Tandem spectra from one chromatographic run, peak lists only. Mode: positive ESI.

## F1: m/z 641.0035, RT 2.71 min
(128.9550 9) (319.0360 8) (319.7069 9) (326.9245 8) (332.9366 7) (393.0396 12) (398.4192 12) (444.1925 8) (471.1150 10) (522.0039 8)
(554.9877 8) (581.9068 11) (582.4761 10) (583.9962 9) (593.8647 9) (597.9617 9) (598.9742 9) (602.0283 45) (603.0189 14) (608.1802 10)
(636.1995 8) (641.0013 100)

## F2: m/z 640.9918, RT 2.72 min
(209.9529 29) (239.9095 31) (285.9806 24) (288.0254 47) (289.0115 44) (311.1245 28) (311.9474 55) (372.9565 26) (376.8893 28) (376.9615 28)
(387.9991 57) (398.1319 47) (439.7852 25) (445.8661 52) (450.0282 39) (459.9300 30) (493.0122 28) (536.9838 26) (544.4008 34) (544.7993 28)
(559.8102 26) (602.0188 100)

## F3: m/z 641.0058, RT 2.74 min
(124.0016 13) (228.0529 12) (229.9198 13) (265.9614 13) (268.9990 11) (287.9311 11) (292.9289 19) (340.2180 17) (345.1742 14) (362.9030 12)
(373.9669 15) (393.9729 19) (415.8313 11) (473.3547 13) (517.9985 12) (525.4119 12) (533.4596 13) (582.0112 28) (602.0252 70) (603.0150 14)
(603.0468 11) (641.0021 100)

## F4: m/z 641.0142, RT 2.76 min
(187.9449 11) (191.9737 14) (217.9405 10) (254.9328 10) (275.0491 14) (318.0117 14) (327.9654 12) (347.9213 11) (440.9535 11) (474.0003 17)
(498.0115 13) (498.9488 10) (520.0975 11) (520.7743 11) (522.0007 17) (528.3986 11) (531.5623 13) (540.0154 15) (602.0255 100) (622.0375 29)
(633.5098 15) (637.9519 14)

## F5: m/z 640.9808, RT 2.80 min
(168.9615 11) (232.9186 11) (233.9121 8) (289.9452 11) (290.8314 9) (327.1505 9) (355.8661 12) (362.8470 12) (370.9629 11) (404.4551 9)
(421.9190 10) (481.0135 9) (499.9596 9) (501.9997 13) (512.3740 17) (528.8990 9) (540.9174 10) (578.8838 10) (582.0161 11) (601.9564 21)
(602.0272 100) (622.4596 15)

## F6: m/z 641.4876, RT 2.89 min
(139.0016 42) (239.0183 65) (246.9214 42) (254.9299 40) (285.9606 44) (335.9344 40) (367.7892 55) (438.0063 47) (450.5215 51) (454.8728 42)
(462.8578 40) (518.0104 42) (537.1866 47) (564.8464 44) (578.2430 49) (598.9187 42) (602.0299 100) (603.0331 69) (605.9007 44) (625.5356 44)
(633.4720 44) (638.9587 44)

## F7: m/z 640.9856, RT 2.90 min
(229.9213 44) (244.9142 60) (285.2368 27) (294.9070 29) (305.9603 37) (379.3102 48) (395.9760 55) (408.8889 37) (412.3717 29) (435.9946 61)
(451.8572 32) (455.0586 32) (481.7318 31) (498.0090 37) (518.0011 82) (520.0031 45) (542.0076 63) (581.9564 47) (582.0051 36) (583.2790 29)
(601.8765 63) (602.0277 100)

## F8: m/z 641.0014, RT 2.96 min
(173.9623 9) (227.9960 7) (268.9871 7) (290.8914 8) (299.0592 8) (331.1870 8) (332.9352 8) (373.9669 7) (393.9865 7) (397.9686 13)
(408.2496 7) (418.9017 8) (431.8223 8) (435.9717 7) (457.0428 12) (464.0334 9) (499.3954 15) (517.9995 8) (600.6479 7) (602.0222 29)
(603.0264 14) (641.0017 100)

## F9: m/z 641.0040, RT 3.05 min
(205.0420 15) (205.9893 13) (246.9161 12) (263.9561 13) (265.9312 11) (320.0017 12) (379.1860 13) (389.4221 12) (395.0235 13) (397.0614 16)
(458.7732 12) (482.8230 11) (494.4062 13) (500.8182 13) (513.9513 13) (517.9737 15) (562.0002 13) (578.9888 13) (602.0192 48) (603.0358 12)
(637.9744 12) (641.0032 100)

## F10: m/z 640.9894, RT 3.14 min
(206.0277 12) (206.0593 11) (212.9203 11) (229.9091 15) (241.9434 13) (311.9902 12) (326.8531 14) (329.9704 13) (371.9617 13) (455.9812 10)
(478.4418 15) (490.9173 14) (519.0146 11) (524.9985 11) (537.8804 13) (587.8911 11) (596.8716 13) (602.0227 34) (603.0118 11) (617.9631 16)
(637.9742 10) (640.9979 100)

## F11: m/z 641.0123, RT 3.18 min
(132.9856 22) (246.9249 26) (266.9499 25) (268.9257 32) (277.0564 28) (306.3639 37) (331.9513 22) (354.9742 26) (359.1973 20) (404.8523 25)
(455.9874 33) (459.1081 24) (477.9854 25) (494.8058 22) (521.0045 21) (530.3770 27) (596.1779 22) (602.0122 100) (603.0246 32) (604.9221 25)
(638.0200 30) (641.0043 91)

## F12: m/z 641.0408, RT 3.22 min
(189.0190 3) (247.9400 3) (316.0359 6) (333.0638 100) (334.0664 15) (336.0156 3) (373.9711 4) (444.9462 3) (448.9405 4) (467.0562 4)
(468.1310 4) (471.0756 3) (495.8678 3) (524.8829 3) (540.0065 4) (541.9982 3) (565.4226 4) (582.1289 3) (602.0294 6) (606.7862 3)
(622.0190 4) (623.0023 3)

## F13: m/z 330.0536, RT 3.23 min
(132.9867 21) (136.0070 15) (156.0122 26) (167.0202 20) (219.0905 24) (248.9160 19) (249.1122 15) (251.0859 20) (262.9133 19) (278.9414 21)
(283.1107 15) (288.0670 23) (309.9123 20) (312.9953 21) (319.0915 17) (330.0567 100)

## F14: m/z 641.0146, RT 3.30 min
(224.9407 18) (290.9475 12) (301.9420 11) (310.9081 12) (311.0858 12) (316.0171 12) (324.0140 10) (328.9945 12) (331.9659 11) (353.9610 11)
(356.8555 11) (374.9584 11) (392.9105 10) (411.9579 13) (446.0188 15) (449.0408 14) (452.9993 11) (455.9552 10) (485.8827 15) (490.4027 14)
(582.0419 18) (602.0189 100)

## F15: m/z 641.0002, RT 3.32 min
(185.0588 17) (186.9568 11) (247.9251 11) (250.9634 11) (297.9506 11) (311.9836 14) (338.0057 11) (354.9991 12) (371.9756 10) (434.8156 10)
(438.9656 10) (460.9787 14) (466.7803 11) (477.9368 12) (518.0000 11) (535.9377 13) (542.9265 11) (577.4266 12) (602.0175 72) (622.0320 24)
(638.0090 11) (641.0056 100)

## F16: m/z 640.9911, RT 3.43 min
(101.0572 33) (201.0081 33) (247.9312 33) (315.0351 28) (330.0125 45) (349.0045 34) (399.1865 30) (404.0638 25) (412.0282 30) (455.8355 31)
(455.9840 33) (474.1210 27) (480.9601 30) (481.1539 40) (489.6881 43) (506.8434 49) (542.9359 28) (543.0583 25) (554.4910 30) (576.0853 27)
(602.0243 100) (622.0344 71)

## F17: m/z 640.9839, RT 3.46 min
(183.9490 57) (212.9567 45) (245.9422 45) (300.8830 40) (303.1118 49) (306.9279 60) (313.9464 60) (352.0743 38) (355.0331 38) (377.0114 57)
(390.8468 40) (444.9767 43) (455.9884 40) (485.0703 66) (506.5400 77) (525.8764 38) (550.5028 74) (579.9111 38) (582.0496 60) (597.9612 77)
(602.0121 100) (622.0249 62)

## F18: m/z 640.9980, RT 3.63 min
(186.9748 10) (289.8753 10) (300.9957 12) (328.0503 11) (362.8438 17) (373.9709 13) (384.4224 12) (403.9020 12) (439.9310 11) (444.9828 12)
(477.9901 13) (488.0392 14) (499.9935 14) (520.9218 11) (522.0015 18) (535.9417 13) (562.0060 19) (582.0092 11) (597.0362 12) (602.0192 41)
(604.0560 15) (641.0074 100)

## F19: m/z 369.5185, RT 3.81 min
(117.0906 24) (135.9924 25) (165.0032 27) (176.9391 25) (187.9354 26) (197.9178 41) (227.1386 29) (235.9373 30) (247.9365 43) (248.9215 27)
(307.1288 33) (311.9412 33) (327.8886 33) (328.7276 37) (338.9852 38) (339.0247 36) (339.3791 29) (349.0052 100) (349.9998 30) (353.9562 26)
(358.0042 36) (360.0094 41)

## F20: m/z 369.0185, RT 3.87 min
(138.9735 51) (177.1109 68) (186.9852 66) (214.1017 42) (235.0840 38) (243.9016 45) (243.9350 100) (247.9298 92) (273.0786 38) (287.9433 74)
(310.2065 38) (322.1766 45) (326.8813 51) (329.9955 51) (331.9649 60) (332.9990 38) (338.9924 75) (348.6568 45) (349.0090 47) (350.0113 43)
(353.9824 38) (367.1118 40)

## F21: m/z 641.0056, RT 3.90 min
(204.9361 22) (226.9369 28) (277.0491 22) (285.0600 20) (288.9305 30) (298.9600 20) (351.9676 34) (402.0792 36) (406.8091 22) (432.8412 32)
(467.7865 29) (517.9923 20) (540.1107 22) (562.0101 22) (601.9799 22) (603.0586 33) (617.0391 21) (619.9754 23) (622.9150 26) (625.3111 33)
(638.5503 26) (641.0032 100)

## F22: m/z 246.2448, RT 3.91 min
(106.0853 4) (161.0552 4) (175.0320 3) (190.9987 3) (197.0178 2) (202.2141 2) (204.0113 4) (215.9642 4) (226.1827 3) (228.2326 4)
(229.2383 3) (230.9292 3) (234.2533 2) (235.9970 2) (243.1030 2) (246.2447 100)

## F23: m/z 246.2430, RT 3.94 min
(106.0774 5) (129.1064 4) (203.0795 4) (207.0152 5) (223.9816 4) (227.1891 6) (228.1782 5) (228.2277 5) (243.1855 5) (246.2442 100)

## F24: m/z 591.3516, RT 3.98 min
(191.0705 7) (195.0169 6) (202.0842 6) (207.0382 6) (233.1372 11) (234.1263 5) (242.9647 5) (278.1910 100) (279.1445 5) (279.2030 14)
(305.9339 8) (340.8949 5) (382.9769 5) (411.0338 7) (454.8081 5) (498.4493 7) (502.9595 5) (522.4979 5) (529.9901 6) (531.0366 5)
(551.0212 5) (560.0178 5)

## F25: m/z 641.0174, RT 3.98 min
(186.9653 37) (254.9405 53) (269.9364 29) (278.1968 48) (337.8906 23) (363.4279 26) (373.9654 23) (446.8300 24) (450.0451 23) (455.4669 24)
(460.9648 26) (500.8674 23) (516.7763 24) (545.1413 31) (546.8328 27) (548.8553 23) (570.9590 23) (578.9585 23) (602.0219 100) (603.0210 24)
(619.9644 31) (637.9562 24)

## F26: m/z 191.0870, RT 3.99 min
(121.9582 5) (149.0813 8) (149.9654 5) (167.9766 4) (189.0818 10) (191.0873 100)

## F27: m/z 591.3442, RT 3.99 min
(155.0842 4) (189.9773 4) (190.0753 5) (191.0782 10) (205.1011 11) (218.1170 5) (233.1357 12) (234.1413 4) (257.1015 7) (278.1330 4)
(278.1937 100) (279.1940 26) (309.3540 5) (327.9489 4) (340.8778 4) (448.6954 4) (455.0559 5) (472.9201 5) (509.0893 5) (518.0683 6)
(528.3190 5) (540.4793 7)

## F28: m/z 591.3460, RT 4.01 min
(90.9799 6) (117.9951 4) (166.9983 4) (233.1338 12) (261.9948 5) (278.1918 100) (279.1935 25) (280.1969 8) (326.0376 6) (386.9814 3)
(393.0652 3) (427.0442 4) (453.0222 4) (463.1523 4) (465.9930 4) (478.8688 3) (480.5200 5) (485.8487 4) (543.1679 3) (553.9938 4)
(566.0134 5) (580.8578 4)

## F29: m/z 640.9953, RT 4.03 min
(120.9348 21) (167.9414 22) (213.0540 13) (227.9639 14) (267.9399 13) (278.1786 19) (278.2028 24) (284.9752 16) (336.1346 18) (419.2496 16)
(455.9804 13) (479.9911 34) (508.7904 16) (522.7502 16) (539.0521 12) (567.3614 19) (580.4815 12) (589.0050 15) (602.0286 62) (620.0261 15)
(620.5176 12) (641.0031 100)

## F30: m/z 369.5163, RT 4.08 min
(120.9725 77) (185.9455 38) (189.0409 38) (202.1136 51) (219.0201 53) (244.9175 43) (249.9785 57) (250.9385 45) (252.9215 40) (254.9476 45)
(301.9716 70) (306.9993 57) (317.9940 49) (318.9898 51) (321.0008 40) (328.7225 66) (330.9289 42) (338.0014 64) (344.9946 77) (348.9977 42)
(358.0115 100) (359.0131 83)

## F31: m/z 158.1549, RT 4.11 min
(74.9301 6) (90.9774 7) (102.0915 7) (123.0370 8) (124.9985 10) (139.9395 9) (148.0180 10) (149.9936 8) (155.0318 12) (158.1537 100)

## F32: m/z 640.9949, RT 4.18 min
(251.0065 22) (283.9521 22) (299.3309 19) (315.9464 25) (333.1216 17) (351.9655 18) (373.9633 19) (387.8568 17) (393.3225 17) (404.8588 18)
(419.9357 19) (420.3546 26) (446.9679 19) (512.5120 34) (518.0073 23) (540.0181 25) (549.5142 18) (559.2980 22) (580.0208 19) (602.0221 100)
(613.9795 18) (641.0045 95)

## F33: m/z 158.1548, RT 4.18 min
(102.0897 15) (116.1019 4) (125.0055 2) (144.0185 3) (158.1554 100)

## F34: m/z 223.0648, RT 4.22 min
(134.0141 8) (169.0597 9) (176.9830 16) (180.9512 9) (181.0221 8) (190.9915 20) (196.9726 9) (206.9973 11) (207.0326 11) (207.1751 8)
(208.0312 10) (209.0047 8) (210.0268 12) (216.9785 8) (223.0661 100)

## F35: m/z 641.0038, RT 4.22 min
(150.9930 24) (188.9693 32) (201.0121 17) (240.9973 20) (306.9536 23) (339.1330 26) (352.9417 19) (396.0130 25) (399.2197 25) (425.0175 24)
(429.0933 22) (498.3521 25) (499.5406 20) (520.8690 18) (542.0029 18) (569.0121 23) (576.9571 22) (600.5352 20) (602.0221 57) (609.5641 18)
(622.0279 24) (641.0032 100)

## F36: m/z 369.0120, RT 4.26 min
(129.9882 28) (130.9977 31) (217.9864 25) (218.9847 28) (249.0501 27) (252.0048 29) (288.9910 55) (304.9939 41) (306.9005 29) (314.8967 30)
(320.9364 36) (325.0257 40) (331.9590 27) (337.9999 45) (339.0059 46) (345.8541 25) (347.9976 33) (348.7514 43) (348.9978 100) (351.1254 42)
(357.7116 34) (357.9975 49)

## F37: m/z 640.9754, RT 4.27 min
(202.9734 30) (243.0044 27) (244.9308 27) (296.9258 31) (361.9727 34) (371.8394 44) (392.7074 32) (426.9773 30) (437.0210 27) (497.3750 29)
(498.4501 34) (527.8586 29) (535.9176 27) (545.9921 29) (570.4645 32) (572.9388 36) (582.5620 30) (582.9839 30) (589.8470 36) (597.0892 29)
(602.0208 100) (603.0510 34)

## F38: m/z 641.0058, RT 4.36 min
(148.9708 15) (190.9711 14) (247.9266 16) (251.9510 17) (311.9778 18) (337.0854 18) (346.9850 17) (413.9782 15) (416.8159 21) (432.9655 14)
(510.0349 20) (518.8931 15) (520.9720 18) (553.0941 16) (565.9110 22) (582.0208 22) (585.0613 16) (599.0350 18) (602.0148 72) (611.9538 15)
(617.9707 15) (641.0016 100)

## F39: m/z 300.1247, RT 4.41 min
(128.0614 2) (184.1137 15) (185.1057 3) (212.0611 3) (212.1137 9) (219.9689 3) (223.1876 2) (230.9352 2) (255.0505 3) (268.0980 100)
(269.0699 2) (269.1046 14) (270.1171 2) (286.1017 3) (297.1220 3) (298.2318 3) (298.3189 3) (300.1246 4)

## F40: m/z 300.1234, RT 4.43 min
(184.1139 12) (185.1153 4) (212.1067 13) (268.0980 100) (269.1016 14) (286.1089 9)

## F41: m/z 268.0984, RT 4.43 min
(84.0064 5) (134.9382 9) (137.1354 5) (156.0777 8) (184.1135 27) (185.0096 6) (196.1098 7) (199.0521 7) (212.0739 6) (212.1089 25)
(237.1037 5) (238.0196 10) (243.0915 5) (268.0999 100)

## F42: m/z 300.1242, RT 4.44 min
(184.1122 11) (212.1065 15) (268.0983 100) (269.1015 16) (270.1004 2) (286.1075 10) (300.1278 4)

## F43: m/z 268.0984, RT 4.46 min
(99.0854 5) (128.0595 7) (130.0654 6) (136.0072 7) (146.0170 6) (165.0103 4) (167.0711 6) (169.1226 5) (179.0225 6) (184.0907 5)
(184.1221 9) (190.0138 6) (198.0199 9) (212.1092 12) (213.1124 12) (220.1441 5) (233.0715 5) (249.1444 5) (251.0638 6) (268.0956 100)

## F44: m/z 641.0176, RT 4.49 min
(189.0505 66) (204.9684 63) (236.9721 71) (247.8738 63) (275.9228 66) (285.0684 87) (325.0670 63) (369.0276 82) (413.9681 82) (422.9210 63)
(436.9036 76) (445.3577 68) (457.9858 63) (505.0385 92) (510.9787 76) (511.4951 79) (527.1164 68) (543.9378 100) (557.0393 82) (561.8481 66)
(602.0938 63) (629.5080 74)

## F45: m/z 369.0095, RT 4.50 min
(138.9948 24) (184.9690 26) (217.1440 31) (229.9235 29) (243.9283 26) (252.9256 28) (267.7679 26) (271.0555 21) (285.0498 22) (285.9418 31)
(297.9922 100) (329.0010 23) (333.8866 29) (333.9605 21) (336.4174 37) (336.8730 33) (338.7399 24) (338.9962 48) (348.7007 33) (355.9527 23)
(358.2013 25) (364.3537 34)

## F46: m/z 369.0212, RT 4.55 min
(100.9744 55) (153.0860 71) (156.9999 57) (161.0928 49) (178.9087 59) (186.9640 84) (196.9182 41) (227.9231 41) (247.9303 100) (250.9631 51)
(260.9801 51) (270.9664 59) (285.9590 57) (291.9478 78) (300.9950 57) (307.9890 39) (311.9470 43) (328.9950 39) (349.0058 69) (358.0144 59)
(358.3580 43) (360.0112 96)

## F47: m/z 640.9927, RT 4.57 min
(116.9178 16) (182.0269 16) (215.0069 20) (267.1278 14) (282.1814 14) (329.9580 25) (379.9766 17) (417.8918 31) (427.0953 17) (457.0201 22)
(463.3868 25) (496.5002 14) (525.4945 23) (538.0283 14) (540.0184 29) (540.8890 16) (542.0817 14) (571.4688 24) (602.0327 19) (605.2621 21)
(618.5215 25) (641.0010 100)

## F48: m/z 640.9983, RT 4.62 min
(203.0002 15) (217.1061 21) (254.9189 17) (260.0768 15) (280.0763 20) (310.9092 17) (332.9233 17) (367.0467 15) (368.9624 23) (383.9382 15)
(435.9661 17) (454.8759 16) (459.9482 17) (461.3515 20) (517.9940 19) (531.9569 17) (542.0020 21) (575.3981 17) (585.5496 15) (593.0363 15)
(602.0277 38) (640.9974 100)

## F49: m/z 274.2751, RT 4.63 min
(88.0738 3) (99.9833 2) (106.0841 2) (106.9970 2) (107.0840 3) (157.0888 1) (163.0141 2) (209.0066 2) (217.9188 2) (230.2508 2)
(234.9529 4) (241.0037 2) (251.0097 2) (256.2656 11) (274.2761 100)

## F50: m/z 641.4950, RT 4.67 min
(143.0076 38) (210.9450 32) (234.0491 25) (273.0374 27) (310.9853 30) (317.9480 29) (318.9032 59) (350.9009 29) (394.9228 26) (395.9661 34)
(412.0518 22) (414.9975 27) (431.0176 22) (450.9445 25) (457.8373 34) (475.9889 26) (497.0481 26) (504.9901 25) (518.0113 39) (525.0047 44)
(559.9504 24) (602.0151 100)

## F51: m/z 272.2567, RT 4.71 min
(159.0047 94) (189.0051 66) (189.0425 57) (198.0089 51) (226.0264 60) (230.9261 57) (248.0126 60) (250.8977 86) (254.2532 49) (256.2624 100)
(263.9087 60)

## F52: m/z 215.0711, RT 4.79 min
(97.9900 8) (116.9969 7) (117.9402 7) (121.0178 10) (122.0201 10) (139.0175 7) (168.0821 6) (182.0984 9) (184.1126 100) (186.0564 10)
(191.0270 7) (192.0321 8) (200.0052 12) (201.0508 8) (202.0553 8) (204.0632 45) (204.1046 6) (212.1108 39) (215.0731 65)

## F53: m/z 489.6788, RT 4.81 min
(184.1129 8) (212.1070 9) (240.0696 3) (258.0815 6) (268.0976 52) (269.1011 8) (276.0921 12) (277.0949 2) (294.1018 6) (298.0766 5)
(305.0805 2) (314.0862 10) (316.0867 11) (319.0971 5) (328.1012 26) (333.1137 23) (334.0979 10) (335.1069 2) (342.1182 63) (343.1230 6)
(388.1055 6) (489.6780 100)

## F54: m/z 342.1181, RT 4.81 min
(184.1110 8) (212.1079 5) (240.1002 4) (258.0754 4) (268.0974 60) (269.1020 7) (276.0894 10) (277.0899 4) (280.0636 6) (294.0992 14)
(305.0840 4) (310.1761 3) (314.0825 11) (315.0831 5) (316.0892 8) (317.0835 3) (319.1006 6) (328.1024 26) (333.1139 26) (333.3654 4)
(334.1101 12) (342.1174 100)

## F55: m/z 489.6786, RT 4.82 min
(184.1123 3) (212.1079 3) (240.0715 1) (258.0804 2) (268.0974 20) (269.1005 4) (276.0918 4) (286.1078 1) (294.1030 2) (298.0764 2)
(314.0868 5) (316.0857 4) (319.0976 3) (328.1028 11) (329.1066 1) (333.1140 12) (334.0991 3) (342.1178 31) (343.1214 3) (388.1081 2)
(487.0573 2) (489.6782 100)

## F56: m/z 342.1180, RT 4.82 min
(184.1126 20) (185.1135 4) (212.1082 8) (258.0464 4) (258.0774 5) (268.0989 50) (269.0994 6) (270.1053 4) (276.0902 11) (280.0692 4)
(292.0891 4) (294.0936 5) (298.0739 6) (314.0857 18) (316.0862 17) (319.0872 5) (327.3512 3) (328.0969 12) (333.1152 23) (334.0696 3)
(334.0959 8) (342.1169 100)

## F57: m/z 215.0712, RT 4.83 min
(84.9907 4) (90.9436 5) (98.9890 4) (113.9596 9) (118.0033 4) (131.9743 4) (154.0666 4) (167.0718 9) (180.0804 5) (184.1116 33)
(190.0494 10) (195.1138 4) (196.1249 4) (200.0375 11) (203.8466 3) (204.0637 18) (206.0589 8) (206.7921 8) (212.1097 20) (213.0662 8)
(213.1191 11) (215.0717 100)

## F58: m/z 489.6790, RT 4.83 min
(184.1129 5) (212.1076 4) (240.0703 2) (258.0820 3) (268.0974 25) (269.1006 4) (276.0923 5) (294.1016 3) (298.0768 3) (305.0826 1)
(314.0869 5) (316.0876 5) (319.1007 3) (328.1028 15) (329.1033 1) (333.1138 13) (334.0979 4) (342.1184 35) (343.1216 4) (388.1065 3)
(487.0595 2) (489.6783 100)

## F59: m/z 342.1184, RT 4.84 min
(184.1166 12) (200.0797 5) (212.1071 8) (213.1073 8) (258.0832 6) (268.0980 76) (269.1012 11) (276.0900 15) (286.1107 6) (294.0977 5)
(298.0748 6) (300.0605 5) (313.1278 5) (314.0870 13) (315.0961 6) (316.0849 13) (328.1065 25) (333.1158 34) (333.3312 8) (334.1057 17)
(340.1216 6) (342.1192 100)

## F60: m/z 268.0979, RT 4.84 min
(141.0613 1) (154.0665 1) (156.0821 1) (167.0735 1) (168.0813 1) (184.1132 23) (185.1157 5) (212.1078 14) (213.1109 4) (240.1017 1)
(268.0980 100)

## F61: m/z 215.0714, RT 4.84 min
(114.9664 8) (126.0480 8) (135.0062 8) (139.0272 8) (139.0515 7) (156.0816 8) (174.0170 8) (184.1124 70) (185.1147 11) (185.9914 9)
(190.0493 15) (194.7720 7) (196.1221 10) (200.1128 11) (201.0534 7) (203.8017 9) (203.9125 8) (204.0649 28) (204.9803 8) (206.0668 27)
(212.0988 12) (215.0715 100)

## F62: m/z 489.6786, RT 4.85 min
(184.1118 3) (212.1078 3) (240.0714 1) (258.0826 2) (268.0977 17) (269.1006 4) (276.0927 3) (294.1022 2) (298.0743 3) (314.0873 4)
(316.0868 4) (319.0976 4) (328.1021 13) (329.1059 1) (333.1149 11) (334.0982 4) (342.1181 32) (343.1205 4) (370.1000 1) (388.1052 3)
(487.0565 2) (489.6790 100)

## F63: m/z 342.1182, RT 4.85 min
(184.1142 20) (212.1120 13) (226.1256 6) (228.1838 6) (240.0695 16) (268.0969 71) (269.1020 15) (276.0901 19) (286.1044 13) (288.0838 7)
(292.0863 5) (302.0548 5) (314.0919 12) (316.0807 17) (316.1183 6) (319.1049 9) (328.1005 17) (333.1168 26) (333.3284 5) (334.1049 14)
(339.1994 6) (342.1191 100)
